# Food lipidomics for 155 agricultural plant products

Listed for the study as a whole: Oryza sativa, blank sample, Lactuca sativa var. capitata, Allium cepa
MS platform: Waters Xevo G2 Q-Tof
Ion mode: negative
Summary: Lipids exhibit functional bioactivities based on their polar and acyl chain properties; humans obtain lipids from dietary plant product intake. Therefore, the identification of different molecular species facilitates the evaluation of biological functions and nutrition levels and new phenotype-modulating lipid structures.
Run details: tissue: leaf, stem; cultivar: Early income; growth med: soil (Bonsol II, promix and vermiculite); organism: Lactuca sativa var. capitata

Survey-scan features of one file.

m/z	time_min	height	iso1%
134.036	13.93	1.7e2	-
228.981	13.93	2.6e2	-
210.899	13.93	2.5e2	-
166.905	13.93	2.2e2	-
320.719	13.94	1.9e2	-
295.049	13.94	1.7e2	-
162.840	13.94	2.3e2	-
109.042	13.95	3.8e2	-
322.708	13.95	2.3e2	-
232.765	13.96	3.0e2	-
189.859	13.96	2.8e2	-
178.981	13.96	2.4e2	-
341.050	13.97	2.1e2	-
187.861	13.98	3.0e2	-
278.817	13.98	2.6e2	-
205.938	13.98	2.3e2	-
136.052	13.98	1.8e2	-
278.733	13.99	2.9e2	-
136.861	13.99	2.7e2	-
111.019	13.99	2.7e2	-
320.714	14.00	1.6e2	-
137.008	14.00	1.9e2	-
141.866	14.01	5.1e2	-
219.847	14.01	2.8e2	-
180.839	14.01	5.0e2	-
278.743	14.01	2.1e2	-
134.035	14.01	1.6e2	-
228.972	14.02	3.2e2	-
102.947	14.02	2.5e2	-
182.835	14.02	1.6e2	-
320.722	14.03	1.7e2	-
256.962	14.03	2.1e2	-
187.863	14.03	4.4e2	-
113.003	14.04	2.2e2	-
160.839	14.04	1.9e2	-
109.042	14.04	5.2e2	-
180.843	14.04	5.0e2	-
109.039	14.05	4.2e2	-
137.009	14.05	1.6e2	-
219.841	14.05	2.3e2	-
